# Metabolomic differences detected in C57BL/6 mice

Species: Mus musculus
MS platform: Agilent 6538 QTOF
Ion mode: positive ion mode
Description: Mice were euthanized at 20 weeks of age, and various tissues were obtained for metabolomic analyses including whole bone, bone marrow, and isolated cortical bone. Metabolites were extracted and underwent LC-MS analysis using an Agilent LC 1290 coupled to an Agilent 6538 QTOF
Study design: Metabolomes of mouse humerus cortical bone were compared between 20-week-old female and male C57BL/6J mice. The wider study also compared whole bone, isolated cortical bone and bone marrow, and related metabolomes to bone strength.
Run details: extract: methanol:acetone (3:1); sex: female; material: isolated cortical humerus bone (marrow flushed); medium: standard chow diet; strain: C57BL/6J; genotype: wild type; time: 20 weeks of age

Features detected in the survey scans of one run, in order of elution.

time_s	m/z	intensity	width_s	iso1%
117	212.977	2.1e3	10	-
117	645.336	1.9e3	12	-
117	465.065	1.8e3	16	-
117	309.012	1.8e3	22	-
117	509.064	1.8e3	11	-
117	531.040	1.7e3	18	-
117	388.235	1.6e3	15	-
117	725.049	1.6e3	7	-
117	468.303	1.5e3	8	-
117	224.993	1.4e3	8	-
119	463.049	9.6e3	23	-
119	806.635	7.8e3	26	59
119	836.584	6.4e3	18	76
119	474.283	5.8e3	12	-
119	332.972	5.0e3	15	-
119	502.315	4.4e3	12	-
119	795.532	4.1e3	16	-
119	277.100	4.0e3	11	-
119	351.024	3.4e3	16	-
119	318.908	3.2e3	14	-
119	254.960	2.8e3	10	-
119	465.260	2.7e3	10	-
119	567.013	2.4e3	8	-
119	466.994	2.3e3	12	-
119	338.983	2.0e3	30	-
119	505.008	1.7e3	11	-
119	810.670	1.5e3	8	-
119	439.003	1.5e3	10	-
120	371.011	8.6e3	14	-
120	392.999	8.2e3	16	20
120	233.093	3.5e3	22	-
120	344.926	2.5e3	7	-
120	259.114	1.9e3	12	-
120	949.541	1.6e3	7	-
120	873.545	1.4e3	10	-
120	705.055	1.4e3	10	-
121	112.072	3.8e3	19	-
121	528.966	3.4e3	11	-
121	957.643	3.3e3	26	-
121	883.589	3.1e3	38	-
121	723.552	3.0e3	11	-
121	331.204	2.6e3	94	-
121	482.964	2.1e3	10	-
121	199.003	2.0e3	15	-
121	812.682	1.8e3	12	-
121	848.630	1.7e3	8	-
121	165.135	1.7e3	19	-
121	868.705	1.4e3	11	-
123	264.075	9.7e3	20	-
123	166.128	7.4e3	18	-
123	354.958	7.4e3	12	-
123	486.287	2.8e3	8	-
123	330.995	2.8e3	19	-
123	909.638	2.2e3	11	-
123	464.053	2.1e3	26	-
123	304.292	2.0e3	18	-
123	118.968	1.7e3	26	-
123	554.036	1.6e3	8	-
124	286.971	9.0e3	15	-
124	913.500	6.7e3	5	52
124	581.354	6.2e3	16	-
124	489.813	5.4e3	15	-
124	722.542	4.0e3	10	-
124	881.611	2.7e3	12	-
124	446.283	2.7e3	12	-
124	431.775	2.5e3	14	-
124	496.827	2.0e3	7	-
124	422.947	1.8e3	8	-
124	361.917	1.6e3	15	-
124	567.940	1.5e3	10	-
124	486.026	1.4e3	8	-
125	410.248	9.5e3	14	-
125	477.971	5.9e3	12	-
125	410.755	4.8e3	7	-
125	499.956	3.0e3	10	-
125	415.980	2.9e3	11	-
125	930.487	2.9e3	8	56
125	570.006	2.6e3	5	-
125	545.962	2.5e3	10	-
125	372.285	2.2e3	12	-
125	992.573	1.8e3	12	-
125	447.283	1.5e3	12	-
127	154.038	7.0e3	16	-
127	928.608	6.0e3	20	72
127	956.639	5.7e3	19	-
127	281.979	4.9e3	20	-
127	287.985	4.9e3	14	-
127	370.275	3.9e3	12	-
127	455.989	2.4e3	14	-
127	150.123	2.3e3	20	-
127	510.336	2.1e3	15	-
127	949.573	2.0e3	7	-
127	630.937	1.9e3	5	-
127	414.018	1.8e3	8	-
127	548.028	1.6e3	10	-
128	371.943	1.0e4	23	-
128	303.959	9.6e3	20	-
128	290.037	7.0e3	19	-
128	581.363	4.7e3	15	-
128	598.306	2.7e3	15	-
